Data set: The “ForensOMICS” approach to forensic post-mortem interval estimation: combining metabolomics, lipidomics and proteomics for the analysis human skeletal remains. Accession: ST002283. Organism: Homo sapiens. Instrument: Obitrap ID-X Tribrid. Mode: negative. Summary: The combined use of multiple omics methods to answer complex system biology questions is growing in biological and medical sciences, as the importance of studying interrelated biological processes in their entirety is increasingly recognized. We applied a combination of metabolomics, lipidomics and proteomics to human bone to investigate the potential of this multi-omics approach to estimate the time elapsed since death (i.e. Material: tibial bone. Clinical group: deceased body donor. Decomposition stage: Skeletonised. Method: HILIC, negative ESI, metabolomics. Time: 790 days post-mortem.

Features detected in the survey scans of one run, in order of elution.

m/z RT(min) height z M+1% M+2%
412.121 4.80 8.3e4 - - -
553.329 4.80 3.1e4 - - -
871.651 4.81 4.9e4 1 56 -
1120.712 4.81 2.7e4 - - -
693.469 4.87 2.9e4 1 49 -
658.288 4.87 2.2e4 - - -
497.338 4.88 5.9e4 1 27 31
621.344 4.89 3.1e4 1 47 -
582.819 4.89 2.3e4 - - -
516.837 4.90 2.6e4 - - -
524.357 4.91 6.3e4 1 32 -
746.800 4.91 2.3e4 - - -
561.486 4.92 2.5e4 - - -
689.392 4.92 2.3e4 - - -
735.527 4.93 2.5e4 - - -
505.330 4.94 7.9e4 1 42 -
396.289 4.94 7.2e4 1 25 -
607.528 4.94 3.0e4 1 39 -
637.430 4.95 4.0e4 1 35 -
495.302 4.95 2.4e4 - - -
607.419 4.98 4.4e4 1 59 -
472.238 4.99 2.6e4 - - -
653.508 4.99 2.2e4 - - -
549.450 5.01 4.9e4 1 38 -
411.382 5.01 4.2e4 - - -
724.809 5.01 3.7e4 - - -
510.879 5.06 6.5e4 - - -
761.542 5.07 5.3e4 1 48 -
616.505 5.07 3.9e4 1 55 -
626.534 5.08 4.3e4 1 43 -
643.524 5.08 3.9e4 - - -
786.840 5.09 2.5e4 - - -
621.471 5.10 4.8e4 1 46 -
676.477 5.12 1.2e5 1 47 12
579.497 5.12 5.0e4 - - -
445.258 5.13 1.0e5 - - -
585.450 5.17 2.7e4 - - -
945.198 5.19 4.5e4 1 67 50
992.189 5.19 4.6e4 1 98 66
401.924 5.19 3.1e4 - - -
991.189 5.20 4.6e4 - - -
1049.719 5.26 4.7e4 1 65 -
535.384 5.26 3.1e4 - - -
522.320 5.27 4.6e4 - - -
1039.691 5.27 2.8e4 1 68 65
610.826 5.27 2.2e4 - - -
495.302 5.28 8.9e4 1 41 40
619.307 5.29 2.4e4 - - -
722.541 5.29 2.3e4 - - -
855.506 5.31 7.3e4 1 38 -
659.506 5.31 2.5e4 - - -
383.145 5.32 3.1e4 - - -
991.480 5.32 2.5e4 1 61 -
598.458 5.33 4.8e4 1 54 -
923.493 5.34 3.5e4 - - -
759.574 5.35 3.2e4 1 52 -
873.666 5.36 5.0e4 1 57 -
767.499 5.36 2.9e4 - - -
1179.731 5.37 4.9e4 1 58 29
365.341 5.37 2.8e4 - - -
891.504 5.37 2.5e4 - - -
704.580 5.37 2.5e4 - - -
777.529 5.37 2.4e4 1 77 -
621.434 5.38 6.9e4 1 34 -
809.516 5.38 5.6e4 1 51 -
794.518 5.38 2.5e4 1 61 -
623.449 5.39 4.4e4 1 52 -
1189.750 5.44 7.3e4 1 89 -
881.521 5.45 5.2e4 1 48 -
456.250 5.45 3.1e4 - - -
1017.496 5.45 2.3e4 - - -
572.466 5.46 5.2e4 1 41 -
949.508 5.46 3.3e4 1 52 -
797.510 5.46 2.7e4 - - -
632.360 5.48 5.4e4 1 38 -
735.518 5.48 2.3e4 - - -
472.378 5.48 5.0e4 - - -
915.596 5.48 3.1e4 1 68 -
518.383 5.50 1.0e5 1 47 15
535.374 5.50 7.8e4 1 44 -
768.524 5.50 4.1e4 1 43 -
510.349 5.50 3.2e4 1 35 -
749.542 5.50 2.5e4 - - -
798.425 5.50 2.4e4 - - -
446.375 5.52 4.5e4 1 40 -
841.576 5.56 4.4e4 1 58 -
579.497 5.56 2.7e4 - - -
708.525 5.57 2.3e4 - - -
600.471 5.60 2.3e4 1 53 -
844.413 5.61 3.3e4 - - -
599.465 5.61 3.2e4 - - -
625.260 5.62 2.4e4 - - -
551.466 5.63 7.3e4 - - -
759.521 5.63 3.0e4 - - -
543.436 5.65 8.4e4 1 40 -
516.417 5.66 9.1e4 1 30 35
640.423 5.66 5.0e4 1 46 -
526.446 5.67 1.2e5 1 41 -
405.326 5.67 3.0e4 - - -
645.469 5.69 3.3e4 1 53 -
624.866 5.69 2.6e4 - - -
623.487 5.70 7.1e4 1 34 -
442.892 5.70 6.9e4 - - -
507.440 5.71 3.5e4 - - -
588.482 5.71 2.6e4 - - -
513.429 5.72 3.4e4 1 48 -
761.536 5.72 2.8e4 - - -
762.537 5.72 2.2e4 - - -
721.547 5.73 6.5e4 1 46 -
809.515 5.76 3.9e4 1 56 -
569.451 5.77 1.1e5 1 34 -
542.432 5.77 1.1e5 - - -
590.549 5.77 3.5e4 1 43 -
666.438 5.78 6.6e4 1 51 -
544.430 5.79 4.5e4 - - -
658.288 5.81 2.3e4 - - -
835.531 5.84 7.7e4 1 45 -
714.841 5.86 2.8e4 - - -
686.835 5.86 2.6e4 - - -
575.469 5.86 2.3e4 - - -
390.901 5.87 3.7e4 - - -
869.521 5.90 4.6e4 1 60 -
759.574 5.90 2.4e4 - - -
801.534 5.91 1.1e5 1 56 15
660.431 5.92 5.0e4 1 49 -
937.509 5.92 2.4e4 - - -
823.531 5.93 5.7e4 - - -
757.417 5.93 5.6e4 1 60 -
640.838 5.93 4.0e4 - - -
633.411 5.93 4.0e4 - - -
711.427 5.93 2.7e4 - - -
558.393 5.94 2.6e4 - - -
551.466 5.95 2.5e4 - - -
798.812 5.95 2.2e4 - - -
824.536 5.96 3.3e4 - - -
650.806 5.96 2.6e4 - - -
671.464 5.97 4.7e4 - - -
761.536 5.97 3.2e4 1 50 -
758.540 5.97 2.6e4 - - -
577.481 5.98 8.9e4 - - -
446.261 5.98 3.0e4 - - -
672.467 6.00 2.3e4 - - -
578.483 6.01 4.2e4 - - -
721.500 6.01 3.4e4 - - -
578.807 6.01 2.3e4 - - -
759.564 6.03 3.1e4 1 54 -
648.851 6.03 2.3e4 - - -
657.471 6.04 2.5e4 1 53 -
611.466 6.05 8.7e4 1 50 -
697.479 6.05 6.5e4 - - -
782.539 6.05 5.2e4 1 62 -
512.876 6.05 2.6e4 - - -
607.325 6.05 2.3e4 - - -
615.519 6.06 3.1e4 - - -
533.456 6.07 3.2e4 - - -
831.546 6.08 9.3e4 1 52 -
899.532 6.08 4.4e4 1 53 -
967.518 6.08 2.8e4 - - -
698.482 6.08 2.6e4 - - -
712.836 6.09 3.1e4 - - -
586.482 6.09 2.5e4 - - -
615.493 6.10 1.2e5 1 39 -
747.516 6.10 4.0e4 1 50 -
1068.665 6.11 8.1e4 1 60 24
712.480 6.11 6.5e4 1 50 -
923.611 6.11 4.7e4 - - -
745.481 6.12 4.2e4 1 63 -
420.905 6.12 2.6e4 - - -
599.506 6.13 9.2e4 1 21 -
678.813 6.13 2.2e4 - - -
922.607 6.14 6.3e4 - - -
612.497 6.14 3.8e4 - - -
1066.208 6.15 6.5e4 1 88 61
1065.207 6.15 5.9e4 - - -
1019.218 6.15 4.5e4 1 88 64
797.398 6.15 2.3e4 - - -
613.479 6.17 3.7e4 - - -
634.467 6.17 3.2e4 1 54 -
755.351 6.18 2.8e4 1 70 -
586.459 6.19 4.1e4 - - -
646.854 6.19 3.5e4 - - -
469.911 6.19 3.1e4 - - -
531.882 6.20 2.9e4 - - -
376.902 6.20 2.6e4 - - -
654.438 6.21 3.9e4 1 46 -
447.907 6.21 2.3e4 - - -
540.461 6.22 1.0e5 1 35 -
557.451 6.22 5.5e4 1 53 -
656.883 6.22 4.5e4 - - -
575.430 6.22 2.4e4 - - -
444.889 6.22 2.4e4 - - -
395.907 6.22 2.4e4 - - -
786.840 6.22 2.4e4 - - -
650.866 6.23 7.7e4 - - -
530.433 6.23 7.4e4 1 43 23
572.850 6.23 4.9e4 - - -
799.427 6.23 2.7e4 - - -
792.795 6.23 2.5e4 - - -
708.825 6.24 2.6e4 - - -
587.462 6.26 3.3e4 - - -
570.471 6.27 6.7e4 1 44 -
504.863 6.27 5.1e4 - - -
514.409 6.27 3.6e4 1 38 -
699.476 6.27 3.1e4 1 69 -
506.860 6.27 2.5e4 - - -
820.574 6.28 4.3e4 - - -
560.443 6.29 5.9e4 1 30 20
559.471 6.29 3.5e4 1 45 -
845.415 6.29 2.8e4 - - -
723.587 6.30 1.1e5 1 43 11
684.337 6.30 4.5e4 - - -
726.548 6.31 4.1e4 - - -
484.328 6.31 3.2e4 - - -
821.576 6.31 3.1e4 - - -
735.562 6.31 2.2e4 - - -
374.905 6.32 5.6e4 - - -
605.335 6.32 5.6e4 - - -
718.853 6.32 5.2e4 - - -
789.545 6.32 5.2e4 1 42 -
1179.771 6.32 3.9e4 1 73 44
908.529 6.32 3.1e4 1 61 -
820.517 6.32 2.8e4 - - -
582.878 6.33 1.2e5 - - -
730.327 6.33 6.2e4 - - -
441.279 6.33 3.0e4 - - -
459.346 6.34 5.4e4 - - -
578.866 6.34 5.1e4 - - -
440.887 6.34 5.0e4 - - -
436.875 6.34 4.2e4 - - -
706.500 6.34 4.0e4 - - -
1189.801 6.34 3.5e4 1 76 -
724.870 6.34 3.2e4 - - -
508.874 6.35 6.2e4 - - -
644.849 6.36 5.5e4 - - -
368.888 6.36 5.0e4 - - -
576.861 6.37 5.8e4 - - -
1042.586 6.37 4.6e4 1 57 -
566.477 6.38 5.6e4 1 27 -
896.584 6.38 4.3e4 1 54 51
1171.741 6.38 4.0e4 1 65 -
607.455 6.38 4.0e4 1 36 -
588.456 6.38 3.1e4 - - -
710.464 6.38 2.8e4 - - -
1110.573 6.39 2.5e4 - - -
586.458 6.40 7.5e4 - - -
860.607 6.40 3.5e4 - - -
613.477 6.40 3.5e4 1 62 -
1147.790 6.40 2.3e4 1 92 -
494.150 6.43 3.3e4 - - -
417.285 6.43 3.0e4 - - -
1145.456 6.43 2.4e4 - - -
1020.514 6.44 8.2e4 - - -
1081.481 6.44 8.1e4 1 54 -
488.322 6.44 4.2e4 1 50 -
452.311 6.44 3.9e4 - - -
1010.485 6.44 3.2e4 - - -
583.213 6.44 3.2e4 1 58 -
536.385 6.44 2.3e4 - - -
1087.498 6.45 8.8e4 1 45 -
867.515 6.45 8.3e4 1 48 -
600.373 6.45 7.8e4 - - -
889.493 6.45 6.0e4 1 59 -
618.350 6.45 5.3e4 1 36 -
861.542 6.45 4.6e4 - - -
753.369 6.45 4.5e4 - - -
1079.836 6.45 4.4e4 1 62 -
741.823 6.45 4.3e4 - - -
661.399 6.45 2.8e4 - - -
377.294 6.45 2.7e4 - - -
1093.455 6.45 2.7e4 - - -
873.508 6.46 1.0e5 1 50 48
606.472 6.46 9.7e4 1 42 -
421.297 6.46 9.6e4 1 24 -
765.572 6.46 8.3e4 1 52 14
511.174 6.46 7.7e4 1 31 -
941.495 6.46 6.7e4 1 47 41
832.538 6.46 6.3e4 1 53 -
900.525 6.46 5.2e4 1 51 -
1149.468 6.46 4.7e4 1 57 -
831.524 6.46 3.8e4 - - -
968.512 6.46 3.7e4 1 53 -
733.438 6.46 3.6e4 - - -
469.127 6.46 3.6e4 - - -
704.581 6.46 3.2e4 1 66 -
958.484 6.46 3.0e4 1 45 -
645.383 6.46 2.6e4 - - -
572.341 6.46 2.4e4 - - -
698.410 6.46 2.3e4 - - -
764.552 6.46 1.1e5 - - -
1025.467 6.46 3.3e4 1 57 -
477.342 6.46 3.0e4 1 38 -
1156.489 6.46 2.6e4 - - -
491.324 6.46 2.6e4 - - -
790.404 6.46 2.6e4 - - -
1036.500 6.46 2.3e4 - - -
821.506 6.46 2.3e4 - - -
822.510 6.46 2.2e4 - - -
1009.482 6.47 5.1e4 - - -
862.543 6.47 3.3e4 - - -
1077.469 6.47 3.1e4 - - -
491.316 6.47 2.3e4 - - -
1071.453 6.47 2.3e4 - - -
535.383 6.48 5.6e4 - - -
741.812 6.48 4.4e4 1 44 -
753.380 6.48 4.0e4 - - -
1021.516 6.48 2.8e4 - - -
863.569 6.49 5.5e4 - - -
370.159 6.49 3.0e4 - - -
899.510 6.49 3.0e4 - - -
625.260 6.49 2.9e4 - - -
690.390 6.49 2.7e4 - - -
589.445 6.49 2.5e4 - - -
1094.459 6.49 2.2e4 - - -
1155.486 6.50 4.6e4 - - -
586.358 6.50 2.2e4 - - -
957.479 6.51 4.0e4 - - -
616.513 6.51 3.5e4 - - -
1195.792 6.52 3.6e4 1 60 -
864.574 6.52 3.4e4 - - -
664.477 6.52 2.8e4 - - -
759.575 6.53 2.3e4 - - -
849.546 6.54 4.1e4 - - -
760.555 6.55 8.2e4 1 51 -
727.498 6.55 3.3e4 - - -
795.491 6.55 2.5e4 - - -
662.839 6.56 2.2e4 - - -
841.565 6.57 8.0e4 1 53 -
699.476 6.57 3.1e4 - - -
489.285 6.57 2.9e4 - - -
909.552 6.58 3.8e4 - - -
745.482 6.58 3.0e4 - - -
585.486 6.61 4.1e4 - - -
556.878 6.61 3.4e4 - - -
743.526 6.62 3.0e4 - - -
623.450 6.62 2.3e4 - - -
600.497 6.63 2.7e4 - - -
650.806 6.63 2.5e4 - - -
553.329 6.63 2.4e4 - - -
582.819 6.63 2.3e4 - - -
448.848 6.65 2.3e4 - - -
636.823 6.65 2.2e4 - - -
702.542 6.68 2.9e4 1 45 -
775.949 6.69 7.1e4 2 87 -
367.356 6.69 3.0e4 - - -
678.812 6.69 2.6e4 - - -
537.898 6.69 2.3e4 - - -
702.808 6.69 2.2e4 - - -
611.502 6.70 5.2e4 1 41 -
714.780 6.70 2.3e4 - - -
380.861 6.70 2.3e4 - - -
688.490 6.71 3.9e4 1 37 -
559.434 6.73 2.5e4 - - -
536.882 6.73 2.4e4 - - -
588.474 6.75 2.3e4 - - -
588.397 6.76 7.3e4 1 26 83
762.941 6.76 4.0e4 2 92 -
666.460 6.76 3.9e4 1 47 -
776.599 6.76 3.3e4 - - -
751.408 6.76 2.8e4 - - -
685.340 6.76 2.7e4 - - -
720.544 6.76 2.3e4 1 73 -
646.794 6.76 2.3e4 - - -
697.571 6.76 2.3e4 - - -
840.470 6.76 2.3e4 - - -
679.560 6.77 7.4e4 1 43 -
908.628 6.77 6.6e4 - - -
598.503 6.77 6.5e4 1 51 -
1053.926 6.77 5.2e4 1 88 52
596.487 6.77 3.7e4 - - -
620.454 6.77 3.5e4 - - -
440.284 6.77 2.9e4 - - -
745.482 6.77 2.2e4 - - -
822.589 6.77 4.0e4 1 52 -
687.430 6.77 2.9e4 - - -
725.603 6.78 9.8e4 1 48 -
508.471 6.78 5.1e4 - - -
567.454 6.79 3.6e4 1 57 -
761.579 6.80 1.0e5 1 46 -
828.573 6.80 5.0e4 1 72 -
377.300 6.80 3.2e4 - - -
730.492 6.80 2.3e4 1 60 -
601.477 6.80 2.3e4 - - -
700.444 6.80 2.3e4 - - -
734.532 6.81 9.1e4 1 44 34
633.504 6.81 6.3e4 1 32 -
584.487 6.81 5.1e4 1 57 -
1021.526 6.81 3.6e4 1 54 -
801.543 6.81 2.8e4 - - -
728.555 6.81 2.8e4 - - -
491.399 6.81 2.7e4 - - -
799.427 6.81 2.3e4 - - -
885.552 6.82 1.1e5 1 41 -
674.481 6.82 3.8e4 - - -
947.523 6.82 3.1e4 1 62 -
875.523 6.82 2.2e4 - - -
812.547 6.83 6.4e4 1 44 -
953.539 6.83 6.4e4 1 46 -
739.548 6.83 5.4e4 - - -
879.538 6.83 3.7e4 - - -
880.537 6.83 3.4e4 - - -
